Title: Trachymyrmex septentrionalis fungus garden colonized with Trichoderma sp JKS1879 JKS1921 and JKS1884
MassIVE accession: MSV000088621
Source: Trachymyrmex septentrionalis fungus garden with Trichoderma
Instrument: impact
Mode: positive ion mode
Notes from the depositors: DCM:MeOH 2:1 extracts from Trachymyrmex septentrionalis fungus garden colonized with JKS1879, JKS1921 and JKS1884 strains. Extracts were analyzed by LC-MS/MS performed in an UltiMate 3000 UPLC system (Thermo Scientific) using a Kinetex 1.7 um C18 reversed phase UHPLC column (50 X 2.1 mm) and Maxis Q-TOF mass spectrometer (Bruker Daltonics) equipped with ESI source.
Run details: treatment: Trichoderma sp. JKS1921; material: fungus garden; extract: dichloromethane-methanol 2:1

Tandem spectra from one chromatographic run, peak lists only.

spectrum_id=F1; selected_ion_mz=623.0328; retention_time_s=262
| Ion m/z | intensity |
| :-: | :-: |
| 623.032 | 999 |
| 540.006 | 960 |
| 477.989 | 371 |
| 558.018 | 309 |
| 475.992 | 223 |
| 393.970 | 216 |
| 455.989 | 172 |
| 415.972 | 141 |
| 413.976 | 122 |
| 541.008 | 110 |
END

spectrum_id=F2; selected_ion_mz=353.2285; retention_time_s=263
| Ion m/z | intensity |
| :-: | :-: |
| 351.196 | 999 |
| 147.111 | 850 |
| 171.122 | 751 |
| 145.050 | 707 |
| 199.136 | 633 |
| 228.063 | 596 |
| 335.209 | 583 |
| 284.151 | 528 |
| 214.037 | 515 |
| 198.142 | 497 |
END

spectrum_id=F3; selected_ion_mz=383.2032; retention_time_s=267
| Ion m/z | intensity |
| :-: | :-: |
| 295.115 | 999 |
| 210.087 | 968 |
| 211.095 | 311 |
| 195.102 | 171 |
| 296.118 | 150 |
| 151.076 | 147 |
| 96.027 | 135 |
| 202.105 | 112 |
| 209.080 | 109 |
| 239.086 | 107 |
END

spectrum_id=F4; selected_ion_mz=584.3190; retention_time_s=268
| Ion m/z | intensity |
| :-: | :-: |
| 184.075 | 999 |
| 104.112 | 314 |
| 312.121 | 113 |
| 185.077 | 88 |
| 541.325 | 60 |
| 450.222 | 58 |
| 542.313 | 58 |
| 424.205 | 57 |
| 256.100 | 54 |
| 422.237 | 42 |
END

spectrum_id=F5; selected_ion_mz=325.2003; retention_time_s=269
| Ion m/z | intensity |
| :-: | :-: |
| 325.196 | 999 |
| 225.115 | 155 |
| 159.122 | 137 |
| 307.183 | 136 |
| 165.092 | 131 |
| 171.103 | 100 |
| 193.125 | 96 |
| 107.055 | 95 |
| 110.074 | 90 |
| 213.136 | 90 |
END

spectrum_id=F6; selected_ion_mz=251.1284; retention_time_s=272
| Ion m/z | intensity |
| :-: | :-: |
| 149.062 | 999 |
| 121.033 | 551 |
| 205.128 | 258 |
| 206.127 | 61 |
| 133.072 | 61 |
| 189.106 | 54 |
| 173.098 | 49 |
| 175.082 | 49 |
| 177.092 | 41 |
| 122.038 | 41 |
END

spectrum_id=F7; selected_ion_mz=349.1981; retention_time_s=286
| Ion m/z | intensity |
| :-: | :-: |
| 223.094 | 999 |
| 349.196 | 686 |
| 224.094 | 245 |
| 177.086 | 236 |
| 208.105 | 146 |
| 207.103 | 121 |
| 202.109 | 103 |
| 247.931 | 86 |
| 303.149 | 83 |
| 347.198 | 82 |
END

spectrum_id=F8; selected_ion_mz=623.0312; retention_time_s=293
| Ion m/z | intensity |
| :-: | :-: |
| 540.005 | 999 |
| 623.032 | 834 |
| 477.988 | 410 |
| 558.016 | 312 |
| 475.993 | 237 |
| 393.971 | 227 |
| 455.988 | 169 |
| 413.977 | 144 |
| 415.971 | 133 |
| 331.954 | 113 |
END

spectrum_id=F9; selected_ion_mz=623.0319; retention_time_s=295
| Ion m/z | intensity |
| :-: | :-: |
| 540.005 | 999 |
| 623.032 | 896 |
| 477.989 | 390 |
| 558.016 | 344 |
| 475.992 | 258 |
| 393.970 | 248 |
| 455.987 | 196 |
| 413.976 | 160 |
| 415.972 | 148 |
| 331.953 | 124 |
END

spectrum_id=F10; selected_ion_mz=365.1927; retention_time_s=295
| Ion m/z | intensity |
| :-: | :-: |
| 207.099 | 999 |
| 195.104 | 132 |
| 277.103 | 128 |
| 209.050 | 121 |
| 211.098 | 118 |
| 135.046 | 89 |
| 121.108 | 85 |
| 202.110 | 82 |
| 331.184 | 79 |
| 319.157 | 77 |
END

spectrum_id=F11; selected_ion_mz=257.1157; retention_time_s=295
| Ion m/z | intensity |
| :-: | :-: |
| 228.068 | 999 |
| 158.064 | 167 |
| 200.072 | 129 |
| 212.074 | 120 |
| 186.053 | 65 |
| 214.051 | 58 |
| 230.069 | 52 |
| 166.072 | 43 |
| 201.070 | 43 |
| 238.059 | 42 |
END

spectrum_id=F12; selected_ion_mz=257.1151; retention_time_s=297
| Ion m/z | intensity |
| :-: | :-: |
| 228.067 | 999 |
| 229.068 | 255 |
| 158.062 | 225 |
| 186.062 | 116 |
| 131.095 | 105 |
| 212.075 | 103 |
| 201.073 | 64 |
| 95.092 | 61 |
| 185.130 | 61 |
| 143.089 | 57 |
END

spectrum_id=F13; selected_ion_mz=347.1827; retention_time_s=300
| Ion m/z | intensity |
| :-: | :-: |
| 347.182 | 999 |
| 207.099 | 747 |
| 161.096 | 118 |
| 303.158 | 93 |
| 203.143 | 92 |
| 208.104 | 87 |
| 109.068 | 84 |
| 139.118 | 70 |
| 163.157 | 64 |
| 262.157 | 64 |
END

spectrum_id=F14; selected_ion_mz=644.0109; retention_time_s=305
| Ion m/z | intensity |
| :-: | :-: |
| 333.202 | 999 |
| 335.218 | 436 |
| 334.206 | 186 |
| 336.226 | 90 |
| 644.006 | 55 |
END

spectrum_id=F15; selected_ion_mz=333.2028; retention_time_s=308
| Ion m/z | intensity |
| :-: | :-: |
| 333.200 | 999 |
| 247.089 | 64 |
| 134.113 | 41 |
| 177.162 | 37 |
| 274.113 | 37 |
| 231.055 | 35 |
| 331.155 | 34 |
| 303.158 | 33 |
| 172.135 | 33 |
| 179.079 | 32 |
END

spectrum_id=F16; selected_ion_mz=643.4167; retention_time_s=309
| Ion m/z | intensity |
| :-: | :-: |
| 333.202 | 999 |
| 335.217 | 207 |
| 334.206 | 193 |
END

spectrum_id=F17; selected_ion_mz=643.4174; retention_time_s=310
| Ion m/z | intensity |
| :-: | :-: |
| 333.203 | 999 |
| 335.216 | 466 |
| 334.205 | 177 |
| 398.239 | 130 |
| 399.239 | 75 |
| 207.095 | 41 |
| 336.231 | 40 |
END

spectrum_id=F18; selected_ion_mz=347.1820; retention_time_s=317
| Ion m/z | intensity |
| :-: | :-: |
| 347.181 | 999 |
| 261.112 | 919 |
| 247.097 | 133 |
| 262.110 | 117 |
| 275.123 | 109 |
| 227.068 | 97 |
| 202.106 | 84 |
| 123.121 | 75 |
| 145.113 | 74 |
| 211.144 | 70 |
END

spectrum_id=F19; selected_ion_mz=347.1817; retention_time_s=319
| Ion m/z | intensity |
| :-: | :-: |
| 247.095 | 999 |
| 347.179 | 817 |
| 261.109 | 261 |
| 262.108 | 143 |
| 191.114 | 138 |
| 248.097 | 128 |
| 203.112 | 106 |
| 223.065 | 101 |
| 331.156 | 101 |
| 260.098 | 96 |
END

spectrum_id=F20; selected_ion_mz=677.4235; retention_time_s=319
| Ion m/z | intensity |
| :-: | :-: |
| 333.203 | 999 |
| 335.219 | 480 |
| 334.209 | 147 |
| 349.194 | 116 |
| 207.099 | 111 |
| 336.222 | 77 |
| 347.183 | 70 |
| 367.176 | 57 |
| 367.210 | 55 |
| 337.237 | 55 |
END

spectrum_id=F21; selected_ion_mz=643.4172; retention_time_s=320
| Ion m/z | intensity |
| :-: | :-: |
| 333.203 | 999 |
| 335.217 | 196 |
| 334.206 | 177 |
END

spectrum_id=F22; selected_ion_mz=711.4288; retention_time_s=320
| Ion m/z | intensity |
| :-: | :-: |
| 398.240 | 999 |
| 207.100 | 375 |
| 367.210 | 368 |
| 283.086 | 281 |
| 379.220 | 234 |
| 247.084 | 217 |
| 399.240 | 217 |
| 369.166 | 200 |
| 333.209 | 176 |
| 221.116 | 171 |
END

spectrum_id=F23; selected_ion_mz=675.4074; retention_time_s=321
| Ion m/z | intensity |
| :-: | :-: |
| 261.110 | 999 |
| 351.213 | 704 |
| 263.125 | 639 |
| 349.198 | 345 |
| 222.123 | 162 |
| 262.113 | 134 |
| 333.203 | 81 |
| 352.217 | 78 |
| 194.093 | 75 |
| 347.183 | 72 |
END

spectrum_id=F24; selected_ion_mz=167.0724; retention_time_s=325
| Ion m/z | intensity |
| :-: | :-: |
| 121.033 | 999 |
| 123.047 | 741 |
| 151.080 | 328 |
| 95.054 | 307 |
| 122.035 | 111 |
| 107.056 | 78 |
| 149.061 | 71 |
| 139.042 | 55 |
| 138.059 | 48 |
| 110.043 | 47 |
END

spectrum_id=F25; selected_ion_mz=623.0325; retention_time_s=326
| Ion m/z | intensity |
| :-: | :-: |
| 623.031 | 999 |
| 540.005 | 974 |
| 477.988 | 389 |
| 558.015 | 344 |
| 475.993 | 211 |
| 393.970 | 192 |
| 455.987 | 163 |
| 413.973 | 140 |
| 415.971 | 140 |
| 541.008 | 128 |
END

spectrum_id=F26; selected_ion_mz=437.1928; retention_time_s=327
| Ion m/z | intensity |
| :-: | :-: |
| 268.191 | 999 |
| 437.191 | 824 |
| 212.129 | 447 |
| 222.185 | 151 |
| 166.126 | 128 |
| 227.061 | 82 |
| 240.192 | 70 |
| 198.115 | 70 |
| 142.055 | 69 |
| 303.117 | 49 |
END

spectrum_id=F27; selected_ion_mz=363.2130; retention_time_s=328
| Ion m/z | intensity |
| :-: | :-: |
| 363.214 | 999 |
| 249.104 | 115 |
| 331.188 | 98 |
| 175.035 | 92 |
| 213.033 | 74 |
| 148.069 | 71 |
| 202.100 | 70 |
| 259.045 | 68 |
| 199.112 | 65 |
| 279.168 | 64 |
END

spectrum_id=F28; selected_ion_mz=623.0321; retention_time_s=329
| Ion m/z | intensity |
| :-: | :-: |
| 540.005 | 999 |
| 623.032 | 885 |
| 477.989 | 435 |
| 558.016 | 325 |
| 455.986 | 214 |
| 475.992 | 202 |
| 393.970 | 199 |
| 415.971 | 150 |
| 413.974 | 148 |
| 541.005 | 123 |
END

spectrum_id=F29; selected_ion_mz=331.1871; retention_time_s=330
| Ion m/z | intensity |
| :-: | :-: |
| 331.185 | 999 |
| 107.092 | 160 |
| 95.091 | 151 |
| 229.076 | 148 |
| 151.113 | 128 |
| 245.195 | 114 |
| 125.106 | 112 |
| 329.189 | 109 |
| 133.110 | 103 |
| 112.089 | 98 |
END

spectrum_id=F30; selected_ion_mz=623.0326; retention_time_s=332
| Ion m/z | intensity |
| :-: | :-: |
| 623.032 | 999 |
| 540.006 | 953 |
| 477.989 | 371 |
| 558.018 | 305 |
| 475.993 | 202 |
| 393.969 | 184 |
| 415.973 | 142 |
| 455.987 | 137 |
| 413.975 | 128 |
| 541.009 | 126 |
END

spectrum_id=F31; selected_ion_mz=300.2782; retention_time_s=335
| Ion m/z | intensity |
| :-: | :-: |
| 140.145 | 999 |
| 235.168 | 215 |
| 298.315 | 161 |
| 145.049 | 130 |
| 282.312 | 116 |
| 202.105 | 98 |
| 173.101 | 86 |
| 123.120 | 82 |
| 275.198 | 73 |
| 106.096 | 72 |
END

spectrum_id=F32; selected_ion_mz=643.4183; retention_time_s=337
| Ion m/z | intensity |
| :-: | :-: |
| 331.188 | 999 |
| 333.202 | 749 |
| 335.219 | 347 |
| 332.189 | 222 |
| 334.205 | 80 |
| 336.221 | 52 |
END

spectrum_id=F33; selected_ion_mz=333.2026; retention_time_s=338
| Ion m/z | intensity |
| :-: | :-: |
| 333.201 | 999 |
| 331.186 | 241 |
| 207.059 | 56 |
| 228.121 | 55 |
| 175.071 | 54 |
| 191.130 | 53 |
| 244.090 | 53 |
| 305.142 | 53 |
| 171.118 | 52 |
| 123.087 | 52 |
END

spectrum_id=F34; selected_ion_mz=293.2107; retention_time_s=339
| Ion m/z | intensity |
| :-: | :-: |
| 293.210 | 999 |
| 151.114 | 203 |
| 121.068 | 193 |
| 163.112 | 171 |
| 105.075 | 149 |
| 107.053 | 144 |
| 145.055 | 134 |
| 95.055 | 116 |
| 177.133 | 113 |
| 131.089 | 110 |
END

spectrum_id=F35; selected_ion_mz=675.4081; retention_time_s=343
| Ion m/z | intensity |
| :-: | :-: |
| 223.095 | 999 |
| 237.111 | 721 |
| 159.094 | 419 |
| 349.195 | 360 |
| 342.179 | 230 |
| 583.330 | 184 |
| 333.201 | 162 |
| 427.228 | 133 |
| 512.281 | 130 |
| 268.162 | 124 |
END

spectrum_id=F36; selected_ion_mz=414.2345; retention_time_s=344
| Ion m/z | intensity |
| :-: | :-: |
| 414.234 | 999 |
| 396.226 | 304 |
| 397.227 | 99 |
| 184.073 | 43 |
| 329.166 | 35 |
| 133.068 | 19 |
| 330.176 | 18 |
| 245.107 | 17 |
| 331.221 | 17 |
| 398.238 | 17 |
END

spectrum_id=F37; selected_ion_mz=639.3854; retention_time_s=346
| Ion m/z | intensity |
| :-: | :-: |
| 331.187 | 999 |
| 332.189 | 198 |
| 333.201 | 189 |
END

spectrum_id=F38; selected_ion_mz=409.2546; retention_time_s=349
| Ion m/z | intensity |
| :-: | :-: |
| 321.166 | 999 |
| 281.135 | 623 |
| 322.167 | 277 |
| 282.142 | 115 |
| 293.169 | 115 |
| 267.171 | 86 |
| 409.252 | 81 |
| 211.092 | 79 |
| 265.200 | 73 |
| 169.053 | 66 |
END

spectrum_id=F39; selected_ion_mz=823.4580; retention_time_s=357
| Ion m/z | intensity |
| :-: | :-: |
| 257.113 | 999 |
| 370.199 | 862 |
| 455.245 | 420 |
| 369.214 | 348 |
| 371.201 | 192 |
| 342.205 | 190 |
| 256.133 | 149 |
| 284.160 | 139 |
| 355.193 | 121 |
| 456.250 | 116 |
END

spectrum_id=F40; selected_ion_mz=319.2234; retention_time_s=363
| Ion m/z | intensity |
| :-: | :-: |
| 319.226 | 999 |
| 282.286 | 104 |
| 203.109 | 74 |
| 161.100 | 73 |
| 301.199 | 72 |
| 133.101 | 65 |
| 123.124 | 64 |
| 147.001 | 63 |
| 303.226 | 55 |
| 193.074 | 54 |
END

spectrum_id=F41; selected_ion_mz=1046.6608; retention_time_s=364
| Ion m/z | intensity |
| :-: | :-: |
| 1046.662 | 999 |
| 184.073 | 21 |
| 544.337 | 16 |
| 485.265 | 13 |
| 752.473 | 11 |
| 522.362 | 10 |
| 453.302 | 10 |
| 240.101 | 9 |
| 242.151 | 8 |
| 1044.646 | 8 |
END

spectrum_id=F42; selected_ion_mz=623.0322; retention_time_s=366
| Ion m/z | intensity |
| :-: | :-: |
| 623.031 | 999 |
| 540.005 | 964 |
| 477.988 | 405 |
| 558.015 | 351 |
| 324.227 | 290 |
| 211.144 | 270 |
| 475.992 | 244 |
| 393.968 | 233 |
| 455.987 | 186 |
| 409.280 | 124 |
END

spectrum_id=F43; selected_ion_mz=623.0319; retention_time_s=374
| Ion m/z | intensity |
| :-: | :-: |
| 623.031 | 999 |
| 540.005 | 958 |
| 324.227 | 476 |
| 211.146 | 383 |
| 558.017 | 349 |
| 477.988 | 333 |
| 393.970 | 205 |
| 455.986 | 189 |
| 475.994 | 182 |
| 183.151 | 170 |
END

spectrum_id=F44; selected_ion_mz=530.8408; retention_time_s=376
| Ion m/z | intensity |
| :-: | :-: |
| 269.186 | 999 |
| 212.166 | 965 |
| 368.254 | 386 |
| 118.125 | 297 |
| 184.171 | 293 |
| 340.259 | 167 |
| 270.190 | 163 |
| 213.166 | 151 |
| 310.207 | 103 |
| 129.105 | 90 |
END

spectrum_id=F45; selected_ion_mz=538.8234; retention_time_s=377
| Ion m/z | intensity |
| :-: | :-: |
| 538.822 | 999 |
| 529.815 | 267 |
| 530.325 | 203 |
| 536.608 | 144 |
| 530.816 | 91 |
| 317.210 | 69 |
| 401.725 | 69 |
| 338.691 | 64 |
| 520.819 | 51 |
| 242.287 | 45 |
END

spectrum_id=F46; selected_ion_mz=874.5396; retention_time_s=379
| Ion m/z | intensity |
| :-: | :-: |
| 498.292 | 999 |
| 612.408 | 760 |
| 512.309 | 710 |
| 725.421 | 576 |
| 184.075 | 558 |
| 413.242 | 519 |
| 381.250 | 480 |
| 608.374 | 407 |
| 634.388 | 387 |
| 296.197 | 385 |
END

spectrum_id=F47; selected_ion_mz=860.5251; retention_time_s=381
| Ion m/z | intensity |
| :-: | :-: |
| 440.250 | 999 |
| 626.423 | 813 |
| 355.198 | 610 |
| 381.248 | 405 |
| 653.364 | 384 |
| 612.407 | 373 |
| 184.074 | 364 |
| 667.379 | 253 |
| 627.428 | 246 |
| 296.196 | 224 |
END

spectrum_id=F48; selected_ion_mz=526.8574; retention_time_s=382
| Ion m/z | intensity |
| :-: | :-: |
| 226.181 | 999 |
| 283.201 | 982 |
| 198.187 | 481 |
| 382.269 | 456 |
| 299.172 | 352 |
| 356.191 | 341 |
| 284.205 | 192 |
| 354.275 | 188 |
| 467.320 | 183 |
| 271.141 | 182 |
END

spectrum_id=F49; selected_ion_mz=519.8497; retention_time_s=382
| Ion m/z | intensity |
| :-: | :-: |
| 212.165 | 999 |
| 269.187 | 904 |
| 368.253 | 405 |
| 299.172 | 310 |
| 356.194 | 245 |
| 184.172 | 195 |
| 340.258 | 193 |
| 367.232 | 185 |
| 271.139 | 179 |
| 214.119 | 160 |
END

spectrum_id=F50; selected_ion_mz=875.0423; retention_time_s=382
| Ion m/z | intensity |
| :-: | :-: |
| 498.291 | 999 |
| 725.420 | 659 |
| 612.408 | 631 |
| 413.238 | 449 |
| 839.537 | 320 |
| 499.294 | 290 |
| 726.422 | 270 |
| 608.376 | 269 |
| 300.155 | 265 |
| 613.411 | 244 |
END

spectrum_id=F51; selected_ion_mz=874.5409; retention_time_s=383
| Ion m/z | intensity |
| :-: | :-: |
| 498.292 | 999 |
| 725.419 | 577 |
| 612.408 | 529 |
| 413.240 | 479 |
| 839.538 | 281 |
| 608.376 | 277 |
| 381.249 | 264 |
| 300.155 | 259 |
| 499.295 | 236 |
| 726.421 | 230 |
END

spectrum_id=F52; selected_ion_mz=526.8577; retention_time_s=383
| Ion m/z | intensity |
| :-: | :-: |
| 283.200 | 999 |
| 226.180 | 804 |
| 198.187 | 563 |
| 382.268 | 324 |
| 299.171 | 285 |
| 356.193 | 256 |
| 118.126 | 206 |
| 271.178 | 153 |
| 284.207 | 143 |
| 354.280 | 138 |
END

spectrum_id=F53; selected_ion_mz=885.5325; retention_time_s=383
| Ion m/z | intensity |
| :-: | :-: |
| 498.289 | 999 |
| 413.240 | 913 |
| 725.419 | 574 |
| 300.156 | 561 |
| 634.391 | 369 |
| 499.296 | 322 |
| 512.308 | 317 |
| 861.521 | 295 |
| 296.196 | 280 |
| 883.559 | 250 |
END

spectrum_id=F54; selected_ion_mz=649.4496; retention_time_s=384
| Ion m/z | intensity |
| :-: | :-: |
| 649.449 | 999 |
| 235.130 | 119 |
| 337.235 | 59 |
| 351.179 | 11 |
| 236.133 | 10 |
| 207.099 | 10 |
| 247.129 | 8 |
| 319.223 | 8 |
| 338.238 | 7 |
END

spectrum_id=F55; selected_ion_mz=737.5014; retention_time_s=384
| Ion m/z | intensity |
| :-: | :-: |
| 737.502 | 999 |
| 424.304 | 9 |
| 186.076 | 8 |
| 271.128 | 8 |
| 184.074 | 6 |
END

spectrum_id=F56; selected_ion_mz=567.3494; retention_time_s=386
| Ion m/z | intensity |
| :-: | :-: |
| 256.129 | 999 |
| 369.213 | 276 |
| 257.132 | 201 |
| 128.074 | 165 |
| 101.077 | 127 |
| 214.155 | 55 |
| 242.150 | 54 |
| 228.135 | 42 |
| 341.214 | 40 |
END

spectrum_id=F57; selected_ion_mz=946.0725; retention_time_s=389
| Ion m/z | intensity |
| :-: | :-: |
| 769.487 | 999 |
| 768.501 | 541 |
| 770.488 | 390 |
| 837.485 | 299 |
| 440.249 | 267 |
| 653.363 | 249 |
| 738.417 | 241 |
| 355.196 | 211 |
| 838.489 | 137 |
| 752.430 | 120 |
END

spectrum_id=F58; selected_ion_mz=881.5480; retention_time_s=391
| Ion m/z | intensity |
| :-: | :-: |
| 512.307 | 999 |
| 413.240 | 699 |
| 498.290 | 471 |
| 612.406 | 458 |
| 300.155 | 405 |
| 513.308 | 330 |
| 739.438 | 323 |
| 381.249 | 294 |
| 608.374 | 289 |
| 839.539 | 215 |
END

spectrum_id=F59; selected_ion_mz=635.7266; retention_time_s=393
| Ion m/z | intensity |
| :-: | :-: |
| 270.145 | 999 |
| 355.196 | 973 |
| 282.181 | 640 |
| 199.109 | 589 |
| 440.249 | 370 |
| 299.171 | 327 |
| 356.200 | 236 |
| 197.130 | 210 |
| 384.223 | 198 |
| 395.264 | 171 |
END

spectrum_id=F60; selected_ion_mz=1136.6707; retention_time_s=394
| Ion m/z | intensity |
| :-: | :-: |
| 440.250 | 999 |
| 738.415 | 961 |
| 653.362 | 782 |
| 355.198 | 502 |
| 739.417 | 453 |
| 654.365 | 246 |
| 851.500 | 241 |
| 441.251 | 233 |
| 568.310 | 185 |
| 270.145 | 118 |
END

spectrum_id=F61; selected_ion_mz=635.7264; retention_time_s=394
| Ion m/z | intensity |
| :-: | :-: |
| 270.145 | 999 |
| 355.195 | 884 |
| 282.180 | 695 |
| 199.109 | 551 |
| 440.249 | 306 |
| 299.172 | 303 |
| 197.129 | 254 |
| 384.222 | 236 |
| 356.201 | 179 |
| 242.149 | 175 |
END

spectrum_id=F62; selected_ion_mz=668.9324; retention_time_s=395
| Ion m/z | intensity |
| :-: | :-: |
| 368.253 | 999 |
| 269.185 | 770 |
| 453.306 | 589 |
| 340.259 | 336 |
| 212.166 | 327 |
| 299.171 | 277 |
| 369.256 | 213 |
| 356.192 | 184 |
| 469.277 | 173 |
| 512.283 | 170 |
END

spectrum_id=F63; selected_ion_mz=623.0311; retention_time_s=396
| Ion m/z | intensity |
| :-: | :-: |
| 623.032 | 999 |
| 540.005 | 890 |
| 477.988 | 339 |
| 558.016 | 324 |
| 475.993 | 224 |
| 455.988 | 203 |
| 393.969 | 192 |
| 413.977 | 147 |
| 415.971 | 137 |
| 331.953 | 127 |
END

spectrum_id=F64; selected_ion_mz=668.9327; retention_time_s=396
| Ion m/z | intensity |
| :-: | :-: |
| 368.253 | 999 |
| 269.185 | 976 |
| 453.305 | 580 |
| 212.166 | 444 |
| 299.171 | 360 |
| 340.258 | 358 |
| 369.257 | 233 |
| 512.280 | 188 |
| 469.276 | 182 |
| 384.221 | 177 |
END

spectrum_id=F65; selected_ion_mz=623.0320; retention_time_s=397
| Ion m/z | intensity |
| :-: | :-: |
| 540.006 | 999 |
| 623.031 | 924 |
| 477.990 | 383 |
| 558.017 | 344 |
| 475.993 | 207 |
| 393.969 | 200 |
| 455.985 | 189 |
| 415.975 | 141 |
| 413.977 | 139 |
| 331.953 | 119 |
END

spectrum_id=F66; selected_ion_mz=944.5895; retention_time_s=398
| Ion m/z | intensity |
| :-: | :-: |
| 768.500 | 999 |
| 769.497 | 613 |
| 738.415 | 264 |
| 440.251 | 251 |
| 770.498 | 181 |
| 653.363 | 176 |
| 739.418 | 114 |
| 282.181 | 109 |
| 355.196 | 108 |
| 922.538 | 87 |
END

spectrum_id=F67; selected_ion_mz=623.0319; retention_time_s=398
| Ion m/z | intensity |
| :-: | :-: |
| 623.032 | 999 |
| 540.006 | 966 |
| 477.988 | 357 |
| 558.016 | 298 |
| 393.968 | 244 |
| 475.993 | 192 |
| 455.987 | 175 |
| 415.968 | 136 |
| 413.976 | 135 |
| 331.951 | 113 |
END

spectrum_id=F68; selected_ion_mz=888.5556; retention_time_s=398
| Ion m/z | intensity |
| :-: | :-: |
| 512.309 | 999 |
| 413.238 | 529 |
| 626.423 | 439 |
| 300.155 | 370 |
| 739.436 | 369 |
| 513.310 | 247 |
| 608.376 | 214 |
| 381.251 | 200 |
| 853.556 | 184 |
| 509.309 | 136 |
END

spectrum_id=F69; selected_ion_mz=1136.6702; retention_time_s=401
| Ion m/z | intensity |
| :-: | :-: |
| 440.249 | 999 |
| 738.415 | 868 |
| 653.362 | 562 |
| 355.197 | 515 |
| 739.418 | 354 |
| 441.253 | 226 |
| 851.503 | 226 |
| 654.367 | 208 |
| 568.308 | 177 |
| 852.502 | 130 |
END

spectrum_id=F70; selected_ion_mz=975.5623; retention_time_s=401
| Ion m/z | intensity |
| :-: | :-: |
| 975.563 | 999 |
| 791.463 | 276 |
| 440.247 | 101 |
| 738.413 | 93 |
| 792.472 | 92 |
| 972.553 | 81 |
| 497.284 | 68 |
| 355.200 | 55 |
| 973.061 | 55 |
| 807.434 | 50 |
END

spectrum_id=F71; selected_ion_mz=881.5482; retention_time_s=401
| Ion m/z | intensity |
| :-: | :-: |
| 498.291 | 999 |
| 612.408 | 725 |
| 725.423 | 614 |
| 413.241 | 540 |
| 381.252 | 397 |
| 622.392 | 332 |
| 300.155 | 323 |
| 296.200 | 276 |
| 184.076 | 274 |
| 537.340 | 250 |
END

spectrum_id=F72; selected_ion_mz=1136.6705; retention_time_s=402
| Ion m/z | intensity |
| :-: | :-: |
| 738.415 | 999 |
| 440.249 | 981 |
| 653.361 | 709 |
| 355.197 | 457 |
| 739.416 | 368 |
| 851.503 | 270 |
| 654.365 | 234 |
| 441.252 | 220 |
| 568.310 | 183 |
| 852.502 | 138 |
END

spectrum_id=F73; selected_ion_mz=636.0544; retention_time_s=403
| Ion m/z | intensity |
| :-: | :-: |
| 270.145 | 999 |
| 355.197 | 977 |
| 282.181 | 760 |
| 199.109 | 592 |
| 440.250 | 383 |
| 299.171 | 339 |
| 197.130 | 294 |
| 384.223 | 226 |
| 356.201 | 207 |
| 395.265 | 173 |
END

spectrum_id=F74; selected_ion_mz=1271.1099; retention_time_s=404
| Ion m/z | intensity |
| :-: | :-: |
| 769.486 | 999 |
| 770.489 | 540 |
| 1137.687 | 416 |
| 1136.667 | 374 |
| 440.245 | 211 |
| 738.433 | 187 |
| 851.540 | 169 |
| 771.497 | 151 |
| 653.365 | 136 |
| 120.084 | 102 |
END

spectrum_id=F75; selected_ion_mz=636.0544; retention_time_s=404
| Ion m/z | intensity |
| :-: | :-: |
| 270.144 | 999 |
| 355.197 | 834 |
| 282.181 | 800 |
| 199.109 | 670 |
| 299.170 | 429 |
| 197.130 | 423 |
| 440.249 | 250 |
| 384.224 | 201 |
| 169.136 | 172 |
| 356.201 | 167 |
END

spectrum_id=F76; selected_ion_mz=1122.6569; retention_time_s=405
| Ion m/z | intensity |
| :-: | :-: |
| 341.179 | 999 |
| 667.382 | 958 |
| 752.435 | 697 |
| 440.248 | 658 |
| 837.477 | 599 |
| 738.415 | 588 |
| 454.265 | 464 |
| 668.375 | 328 |
| 355.198 | 317 |
| 653.361 | 215 |
END

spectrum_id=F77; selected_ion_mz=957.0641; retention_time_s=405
| Ion m/z | intensity |
| :-: | :-: |
| 769.482 | 999 |
| 440.248 | 565 |
| 770.485 | 552 |
| 738.415 | 467 |
| 653.363 | 374 |
| 355.197 | 311 |
| 782.514 | 259 |
| 739.418 | 224 |
| 282.182 | 172 |
| 654.364 | 171 |
END

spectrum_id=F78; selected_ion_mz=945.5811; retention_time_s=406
| Ion m/z | intensity |
| :-: | :-: |
| 769.485 | 999 |
| 770.481 | 478 |
| 440.249 | 357 |
| 738.414 | 300 |
| 653.362 | 290 |
| 355.195 | 250 |
| 282.180 | 184 |
| 739.421 | 134 |
| 483.305 | 116 |
| 395.264 | 115 |
END

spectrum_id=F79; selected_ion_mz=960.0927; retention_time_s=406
| Ion m/z | intensity |
| :-: | :-: |
| 791.466 | 999 |
| 440.249 | 560 |
| 738.417 | 507 |
| 653.362 | 425 |
| 792.470 | 365 |
| 355.200 | 357 |
| 783.510 | 323 |
| 782.518 | 280 |
| 769.499 | 226 |
| 768.494 | 192 |
END

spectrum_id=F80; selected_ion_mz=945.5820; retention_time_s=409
| Ion m/z | intensity |
| :-: | :-: |
| 769.483 | 999 |
| 770.486 | 458 |
| 738.417 | 280 |
| 440.249 | 258 |
| 653.363 | 231 |
| 355.196 | 159 |
| 771.488 | 121 |
| 739.419 | 115 |
| 922.540 | 104 |
| 282.181 | 98 |
END

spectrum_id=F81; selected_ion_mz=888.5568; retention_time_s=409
| Ion m/z | intensity |
| :-: | :-: |
| 512.307 | 999 |
| 612.409 | 548 |
| 413.237 | 451 |
| 739.433 | 337 |
| 300.156 | 287 |
| 513.313 | 277 |
| 381.249 | 231 |
| 853.553 | 178 |
| 622.392 | 177 |
| 613.411 | 171 |
END

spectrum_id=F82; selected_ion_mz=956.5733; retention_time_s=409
| Ion m/z | intensity |
| :-: | :-: |
| 791.464 | 999 |
| 440.248 | 435 |
| 792.468 | 372 |
| 769.482 | 361 |
| 738.415 | 359 |
| 355.198 | 259 |
| 653.360 | 245 |
| 770.482 | 184 |
| 739.419 | 152 |
| 481.289 | 136 |
END

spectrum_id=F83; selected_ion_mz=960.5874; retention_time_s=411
| Ion m/z | intensity |
| :-: | :-: |
| 769.481 | 999 |
| 770.488 | 552 |
| 783.496 | 460 |
| 440.252 | 443 |
| 752.429 | 308 |
| 454.267 | 292 |
| 667.379 | 280 |
| 791.466 | 266 |
| 738.421 | 240 |
| 784.495 | 224 |
END

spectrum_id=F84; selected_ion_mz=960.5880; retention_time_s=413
| Ion m/z | intensity |
| :-: | :-: |
| 440.249 | 999 |
| 783.501 | 773 |
| 769.483 | 456 |
| 355.196 | 384 |
| 483.305 | 366 |
| 791.471 | 362 |
| 738.415 | 321 |
| 770.494 | 314 |
| 653.357 | 263 |
| 851.510 | 244 |
END

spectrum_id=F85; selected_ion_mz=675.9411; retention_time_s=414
| Ion m/z | intensity |
| :-: | :-: |
| 283.202 | 999 |
| 382.269 | 951 |
| 467.318 | 440 |
| 212.166 | 290 |
| 383.274 | 234 |
| 299.167 | 193 |
| 469.278 | 170 |
| 354.269 | 170 |
| 284.201 | 141 |
| 356.189 | 123 |
END

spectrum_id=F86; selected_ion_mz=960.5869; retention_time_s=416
| Ion m/z | intensity |
| :-: | :-: |
| 769.486 | 999 |
| 783.500 | 921 |
| 440.249 | 614 |
| 355.198 | 393 |
| 738.413 | 364 |
| 784.497 | 341 |
| 653.355 | 332 |
| 282.179 | 312 |
| 770.490 | 279 |
| 654.374 | 178 |
END

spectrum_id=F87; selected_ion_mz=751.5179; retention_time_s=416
| Ion m/z | intensity |
| :-: | :-: |
| 751.517 | 999 |
| 284.332 | 16 |
| 184.063 | 13 |
| 405.200 | 11 |
| 221.116 | 11 |
| 251.128 | 11 |
| 749.450 | 11 |
| 449.276 | 11 |
| 395.275 | 10 |
| 463.277 | 10 |
END

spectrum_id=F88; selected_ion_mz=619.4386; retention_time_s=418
| Ion m/z | intensity |
| :-: | :-: |
| 619.438 | 999 |
| 540.005 | 256 |
| 477.989 | 92 |
| 558.016 | 61 |
| 475.992 | 50 |
| 393.970 | 49 |
| 455.987 | 46 |
| 415.969 | 34 |
| 413.974 | 27 |
| 351.959 | 23 |
END

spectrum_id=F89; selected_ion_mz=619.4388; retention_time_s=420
| Ion m/z | intensity |
| :-: | :-: |
| 619.439 | 999 |
| 540.005 | 995 |
| 477.987 | 337 |
| 558.017 | 295 |
| 475.995 | 226 |
| 455.988 | 218 |
| 393.969 | 192 |
| 415.974 | 141 |
| 413.976 | 127 |
| 331.956 | 126 |
END

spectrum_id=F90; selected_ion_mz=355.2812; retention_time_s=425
| Ion m/z | intensity |
| :-: | :-: |
| 355.280 | 999 |
| 296.330 | 177 |
| 338.376 | 170 |
| 339.383 | 29 |
| 297.334 | 25 |
| 336.360 | 14 |
| 298.346 | 12 |
| 173.080 | 12 |
| 100.120 | 11 |
| 118.073 | 11 |
END

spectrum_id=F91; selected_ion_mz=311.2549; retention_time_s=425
| Ion m/z | intensity |
| :-: | :-: |
| 311.256 | 999 |
| 151.113 | 59 |
| 107.091 | 55 |
| 135.122 | 52 |
| 150.108 | 46 |
| 178.092 | 43 |
| 230.146 | 42 |
| 122.109 | 38 |
| 296.323 | 36 |
| 105.058 | 36 |
END

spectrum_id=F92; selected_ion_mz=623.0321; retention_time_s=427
| Ion m/z | intensity |
| :-: | :-: |
| 540.005 | 999 |
| 623.032 | 912 |
| 477.990 | 378 |
| 558.017 | 325 |
| 475.994 | 239 |
| 393.970 | 210 |
| 455.987 | 203 |
| 413.976 | 158 |
| 415.970 | 139 |
| 541.010 | 126 |
END

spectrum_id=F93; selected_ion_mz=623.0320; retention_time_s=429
| Ion m/z | intensity |
| :-: | :-: |
| 540.005 | 999 |
| 623.032 | 970 |
| 477.988 | 435 |
| 558.017 | 328 |
| 475.994 | 253 |
| 393.970 | 230 |
| 455.985 | 225 |
| 413.976 | 179 |
| 415.971 | 143 |
| 331.953 | 135 |
END

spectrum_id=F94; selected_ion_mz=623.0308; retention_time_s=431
| Ion m/z | intensity |
| :-: | :-: |
| 540.006 | 999 |
| 623.031 | 904 |
| 477.988 | 358 |
| 558.017 | 281 |
| 393.969 | 217 |
| 455.986 | 205 |
| 475.993 | 198 |
| 413.975 | 136 |
| 415.972 | 134 |
| 331.953 | 111 |
END

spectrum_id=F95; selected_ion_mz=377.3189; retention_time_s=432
| Ion m/z | intensity |
| :-: | :-: |
| 157.104 | 999 |
| 377.319 | 534 |
| 159.119 | 521 |
| 158.108 | 121 |
| 149.134 | 105 |
| 171.120 | 105 |
| 197.133 | 78 |
| 107.090 | 77 |
| 142.080 | 75 |
| 253.193 | 64 |
END

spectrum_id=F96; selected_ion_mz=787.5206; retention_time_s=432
| Ion m/z | intensity |
| :-: | :-: |
| 184.075 | 999 |
| 127.115 | 295 |
| 169.125 | 282 |
| 151.114 | 206 |
| 109.107 | 203 |
| 133.104 | 120 |
| 187.133 | 106 |
| 185.080 | 87 |
| 123.122 | 63 |
END

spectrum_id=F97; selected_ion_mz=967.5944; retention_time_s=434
| Ion m/z | intensity |
| :-: | :-: |
| 769.485 | 999 |
| 770.487 | 532 |
| 681.395 | 411 |
| 355.196 | 380 |
| 766.459 | 326 |
| 524.346 | 211 |
| 468.282 | 175 |
| 395.265 | 175 |
| 525.349 | 171 |
| 282.179 | 160 |
END

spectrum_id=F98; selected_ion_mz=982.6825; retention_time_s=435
| Ion m/z | intensity |
| :-: | :-: |
| 467.322 | 999 |
| 368.255 | 769 |
| 524.344 | 765 |
| 340.255 | 289 |
| 255.168 | 260 |
| 346.259 | 255 |
| 468.329 | 236 |
| 525.351 | 212 |
| 213.194 | 170 |
| 637.443 | 162 |
END

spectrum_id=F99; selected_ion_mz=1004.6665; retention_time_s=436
| Ion m/z | intensity |
| :-: | :-: |
| 1004.668 | 999 |
| 758.535 | 61 |
| 275.197 | 51 |
| 759.532 | 40 |
| 231.102 | 36 |
| 335.241 | 32 |
| 409.284 | 31 |
| 171.101 | 26 |
| 442.233 | 26 |
| 269.136 | 24 |
END

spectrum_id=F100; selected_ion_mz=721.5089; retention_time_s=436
| Ion m/z | intensity |
| :-: | :-: |
| 721.507 | 999 |
| 577.512 | 68 |
| 578.530 | 36 |
| 184.076 | 34 |
| 719.467 | 26 |
| 331.185 | 23 |
| 368.255 | 21 |
| 632.390 | 20 |
| 631.381 | 19 |
| 221.226 | 17 |
END

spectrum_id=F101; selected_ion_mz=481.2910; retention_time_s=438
| Ion m/z | intensity |
| :-: | :-: |
| 481.291 | 999 |
| 355.223 | 629 |
| 356.227 | 139 |
END

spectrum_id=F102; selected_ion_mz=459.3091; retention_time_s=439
| Ion m/z | intensity |
| :-: | :-: |
| 149.136 | 999 |
| 315.231 | 759 |
| 191.107 | 325 |
| 219.212 | 300 |
| 245.154 | 262 |
| 107.091 | 183 |
| 147.120 | 169 |
| 231.139 | 146 |
| 163.150 | 136 |
| 199.150 | 128 |
END

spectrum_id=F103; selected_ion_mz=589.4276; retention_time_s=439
| Ion m/z | intensity |
| :-: | :-: |
| 589.427 | 999 |
| 411.360 | 132 |
| 412.361 | 29 |
END

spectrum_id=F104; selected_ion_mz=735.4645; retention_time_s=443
| Ion m/z | intensity |
| :-: | :-: |
| 423.234 | 999 |
| 407.239 | 888 |
| 575.356 | 809 |
| 447.235 | 736 |
| 263.126 | 715 |
| 487.268 | 703 |
| 335.220 | 697 |
| 607.345 | 648 |
| 557.344 | 631 |
| 647.376 | 572 |
END

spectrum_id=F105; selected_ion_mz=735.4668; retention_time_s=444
| Ion m/z | intensity |
| :-: | :-: |
| 447.234 | 999 |
| 451.317 | 723 |
| 487.266 | 561 |
| 647.376 | 544 |
| 452.320 | 537 |
| 575.356 | 451 |
| 607.344 | 451 |
| 461.252 | 395 |
| 573.342 | 274 |
| 263.125 | 251 |
END

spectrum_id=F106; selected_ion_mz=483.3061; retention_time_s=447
| Ion m/z | intensity |
| :-: | :-: |
| 483.305 | 999 |
| 357.240 | 516 |
| 358.245 | 134 |
| 480.551 | 84 |
| 375.251 | 46 |
| 355.225 | 45 |
| 481.298 | 39 |
| 481.546 | 21 |
END

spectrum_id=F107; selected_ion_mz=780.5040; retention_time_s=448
| Ion m/z | intensity |
| :-: | :-: |
| 184.075 | 999 |
| 313.274 | 213 |
| 571.466 | 195 |
| 479.374 | 190 |
| 467.371 | 115 |
| 239.237 | 97 |
| 477.393 | 82 |
| 493.390 | 82 |
| 282.278 | 76 |
| 480.371 | 67 |
END

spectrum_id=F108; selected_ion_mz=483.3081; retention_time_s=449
| Ion m/z | intensity |
| :-: | :-: |
| 483.307 | 999 |
| 357.239 | 607 |
| 480.545 | 296 |
| 481.550 | 165 |
| 358.242 | 119 |
| 355.223 | 110 |
| 481.286 | 104 |
| 181.100 | 45 |
| 173.105 | 43 |
| 481.477 | 43 |
END

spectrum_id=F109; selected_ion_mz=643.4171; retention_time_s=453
| Ion m/z | intensity |
| :-: | :-: |
| 277.105 | 999 |
| 643.423 | 227 |
| 347.183 | 212 |
| 207.096 | 196 |
| 349.193 | 192 |
| 278.109 | 180 |
| 317.206 | 169 |
| 263.126 | 166 |
| 555.326 | 140 |
| 249.112 | 132 |
END

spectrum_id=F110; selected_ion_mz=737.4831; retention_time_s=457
| Ion m/z | intensity |
| :-: | :-: |
| 447.237 | 999 |
| 573.339 | 477 |
| 474.379 | 446 |
| 737.474 | 380 |
| 263.124 | 359 |
| 607.344 | 327 |
| 577.370 | 320 |
| 461.249 | 316 |
| 519.258 | 239 |
| 211.057 | 233 |
END

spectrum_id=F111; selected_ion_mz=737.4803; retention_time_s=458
| Ion m/z | intensity |
| :-: | :-: |
| 447.237 | 999 |
| 474.379 | 652 |
| 737.487 | 429 |
| 445.256 | 358 |
| 577.370 | 318 |
| 207.101 | 286 |
| 349.161 | 266 |
| 573.344 | 262 |
| 607.349 | 259 |
| 236.151 | 236 |
END

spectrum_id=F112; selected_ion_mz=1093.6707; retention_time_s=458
| Ion m/z | intensity |
| :-: | :-: |
| 1093.668 | 999 |
| 933.558 | 165 |
| 667.643 | 116 |
| 333.203 | 94 |
| 934.560 | 83 |
| 727.438 | 82 |
| 585.328 | 79 |
| 843.565 | 77 |
| 437.251 | 75 |
| 661.355 | 74 |
END

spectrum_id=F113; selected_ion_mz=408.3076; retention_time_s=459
| Ion m/z | intensity |
| :-: | :-: |
| 250.178 | 999 |
| 178.122 | 290 |
| 266.169 | 289 |
| 192.140 | 266 |
| 267.171 | 208 |
| 173.100 | 201 |
| 206.154 | 174 |
| 164.101 | 173 |
| 122.064 | 161 |
| 191.108 | 139 |
END

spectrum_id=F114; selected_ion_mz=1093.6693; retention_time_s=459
| Ion m/z | intensity |
| :-: | :-: |
| 1093.667 | 999 |
| 933.557 | 205 |
| 1059.660 | 95 |
| 1005.584 | 90 |
| 589.341 | 89 |
| 667.639 | 81 |
| 715.441 | 81 |
| 947.583 | 81 |
| 934.573 | 72 |
| 603.344 | 70 |
END

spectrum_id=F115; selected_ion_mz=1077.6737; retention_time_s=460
| Ion m/z | intensity |
| :-: | :-: |
| 1077.679 | 999 |
| 917.569 | 225 |
| 918.568 | 178 |
| 333.203 | 159 |
| 1075.648 | 146 |
| 989.585 | 146 |
| 771.461 | 129 |
| 741.444 | 116 |
| 1043.668 | 112 |
| 715.434 | 97 |
END

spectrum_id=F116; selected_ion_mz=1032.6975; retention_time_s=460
| Ion m/z | intensity |
| :-: | :-: |
| 1032.702 | 999 |
| 758.529 | 73 |
| 453.296 | 56 |
| 1030.688 | 42 |
| 759.522 | 33 |
| 211.135 | 31 |
| 633.280 | 31 |
| 213.120 | 30 |
| 567.360 | 28 |
| 295.121 | 27 |
END

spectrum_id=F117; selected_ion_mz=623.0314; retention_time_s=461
| Ion m/z | intensity |
| :-: | :-: |
| 540.006 | 999 |
| 623.032 | 998 |
| 477.989 | 396 |
| 558.017 | 323 |
| 455.987 | 200 |
| 393.970 | 187 |
| 475.994 | 171 |
| 415.969 | 141 |
| 541.009 | 129 |
| 413.977 | 122 |
END

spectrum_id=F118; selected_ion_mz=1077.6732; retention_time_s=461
| Ion m/z | intensity |
| :-: | :-: |
| 1077.672 | 999 |
| 917.566 | 183 |
| 1075.659 | 103 |
| 989.590 | 83 |
| 918.563 | 68 |
| 931.579 | 61 |
| 771.470 | 58 |
| 1043.675 | 52 |
| 757.464 | 50 |
| 990.585 | 47 |
END
